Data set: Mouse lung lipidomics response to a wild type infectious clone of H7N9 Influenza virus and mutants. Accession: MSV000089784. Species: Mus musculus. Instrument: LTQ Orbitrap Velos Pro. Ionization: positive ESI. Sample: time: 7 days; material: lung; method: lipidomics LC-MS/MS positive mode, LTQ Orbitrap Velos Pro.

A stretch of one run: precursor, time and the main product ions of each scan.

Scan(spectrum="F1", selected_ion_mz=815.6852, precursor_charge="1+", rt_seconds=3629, peak_mz=[184.0390, 185.0161, 186.0155, 796.8119, 797.7623], ab=[100, 21, 5, 12, 18])

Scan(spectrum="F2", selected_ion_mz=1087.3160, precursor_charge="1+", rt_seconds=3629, peak_mz=[267.1256, 281.0760, 281.9864, 283.0265, 341.0730, 355.0418, 356.1463, 357.2277, 371.0312, 372.1239, 373.1798, 429.1152, 429.9422, 431.2138, 445.1075, 503.1526, 504.1530, 505.2182, 577.3068, 578.1849, 687.8696, 799.9142, 800.7008, 1037.4080, 1038.5563, 1039.3663, 1051.8749, 1053.3307], ab=[5, 19, 6, 13, 10, 48, 34, 25, 5, 7, 5, 25, 7, 22, 4, 11, 16, 23, 5, 18, 5, 6, 4, 7, 19, 100, 6, 48])

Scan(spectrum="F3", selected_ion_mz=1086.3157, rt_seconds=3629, peak_mz=[248.9521, 265.0345, 267.0016, 281.0921, 295.0480, 325.0356, 341.0497, 355.0999, 371.0995, 415.1010, 429.0742, 445.1884, 461.3869, 503.1500, 519.1246, 577.0913, 799.2767, 1021.2200, 1023.3439, 1035.7842, 1037.2050, 1050.4637, 1051.4176, 1067.7903], ab=[3, 2, 6, 20, 2, 4, 13, 52, 8, 4, 37, 15, 2, 39, 3, 6, 6, 3, 2, 7, 100, 3, 26, 2])

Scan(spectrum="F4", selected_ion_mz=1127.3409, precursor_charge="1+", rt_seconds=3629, peak_mz=[368.3642, 429.0856, 441.1177, 474.1549, 489.1953, 498.4085, 499.3428, 503.1855, 519.5196, 522.5067, 542.3345, 591.5971, 623.9371, 625.0368, 699.0607, 774.0315, 835.5380, 847.1289, 851.7849, 861.3702, 875.4812, 980.7865, 1040.2875, 1069.1462, 1100.8389, 1110.3284, 1111.2125], ab=[3, 10, 7, 2, 10, 100, 18, 5, 6, 10, 9, 6, 7, 5, 9, 2, 5, 9, 10, 5, 5, 7, 5, 3, 8, 14, 4])

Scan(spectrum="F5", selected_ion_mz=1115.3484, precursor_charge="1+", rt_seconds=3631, peak_mz=[281.1173, 282.1867, 283.0560, 341.1428, 342.1956, 343.1572, 355.2001, 356.2136, 357.2134, 371.1966, 429.1537, 430.1183, 431.1336, 503.0907, 504.2894, 505.1794, 577.1572, 578.1536, 637.2221, 668.1628, 801.4170, 831.4714, 1023.2090, 1037.9749, 1038.9026, 1039.5824, 1053.4198, 1070.6082], ab=[49, 21, 26, 40, 13, 19, 100, 73, 29, 21, 48, 39, 17, 35, 40, 67, 13, 19, 14, 14, 13, 14, 20, 23, 38, 73, 42, 26])

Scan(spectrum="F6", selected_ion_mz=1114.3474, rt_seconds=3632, peak_mz=[249.0132, 251.0535, 264.9339, 267.1278, 280.9934, 324.9720, 341.1225, 355.0568, 355.8496, 371.1302, 415.1057, 429.1417, 445.1391, 491.1708, 502.3939, 503.1784, 519.2633, 577.2563, 755.6459, 799.3040, 811.9016, 1012.7927, 1037.3351, 1051.3429, 1067.5997, 1068.7369, 1069.8168, 1096.0596], ab=[4, 4, 5, 14, 29, 6, 23, 100, 3, 18, 4, 62, 6, 3, 2, 58, 5, 11, 2, 2, 2, 4, 30, 20, 4, 71, 11, 2])

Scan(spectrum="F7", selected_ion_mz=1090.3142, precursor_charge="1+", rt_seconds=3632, peak_mz=[267.0518, 281.1243, 283.1534, 341.1349, 342.9962, 355.0753, 356.1457, 357.1155, 358.0690, 359.1109, 429.1429, 430.4281, 431.2118, 432.2264, 446.3297, 447.2378, 504.3707, 505.1565, 506.1055, 578.9390, 581.1591, 803.0336, 1025.2853, 1039.0549, 1040.7162, 1041.4434, 1055.2347, 1073.0553], ab=[5, 9, 10, 10, 9, 33, 19, 27, 10, 6, 18, 17, 23, 9, 6, 7, 16, 17, 5, 6, 10, 10, 9, 6, 55, 100, 25, 6])

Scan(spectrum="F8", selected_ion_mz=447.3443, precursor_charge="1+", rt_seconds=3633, peak_mz=[85.1049, 99.0622, 141.0459, 148.9978, 289.0360, 307.1203, 431.0156], ab=[16, 15, 67, 5, 100, 30, 6])

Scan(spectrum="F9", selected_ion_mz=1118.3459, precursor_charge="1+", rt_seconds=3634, peak_mz=[281.0023, 283.0970, 342.9971, 345.1760, 355.1671, 356.2009, 357.1779, 358.1535, 370.2521, 372.2004, 373.0446, 374.1749, 429.1420, 430.1859, 431.1227, 431.9407, 432.8604, 503.2558, 505.0911, 506.2504, 507.2710, 614.7065, 630.7683, 632.7472, 956.1715, 956.9452, 1041.4843, 1055.3619], ab=[68, 22, 34, 23, 100, 67, 37, 18, 18, 18, 31, 18, 24, 53, 24, 30, 20, 31, 31, 36, 51, 32, 17, 47, 17, 31, 29, 71])

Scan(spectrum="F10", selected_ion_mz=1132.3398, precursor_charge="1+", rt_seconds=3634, peak_mz=[278.7704, 292.9189, 547.5143, 553.1353, 593.1256, 605.5393, 627.6643, 628.8329, 646.7056, 651.3866, 685.5886, 686.3976, 815.1750, 825.5342, 883.8967, 970.8135, 1000.1271, 1053.8052, 1056.6348, 1069.2279, 1086.0149, 1114.8014], ab=[22, 61, 32, 47, 40, 82, 93, 93, 32, 15, 61, 52, 55, 100, 48, 31, 57, 41, 64, 86, 77, 24])

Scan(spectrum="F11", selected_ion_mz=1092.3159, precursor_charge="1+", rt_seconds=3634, peak_mz=[116.8823, 127.1549, 138.9781, 153.9680, 172.8007, 241.2666, 257.8450, 264.2657, 269.8200, 301.1976, 307.1873, 372.1355, 582.9814, 704.9284, 965.3674, 994.9521], ab=[53, 63, 53, 62, 55, 71, 60, 100, 57, 57, 53, 73, 65, 55, 61, 59])

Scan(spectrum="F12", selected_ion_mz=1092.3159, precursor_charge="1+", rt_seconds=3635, peak_mz=[357.1592, 605.7311, 1042.6876, 1043.3397, 1057.2689], ab=[56, 38, 57, 100, 45])
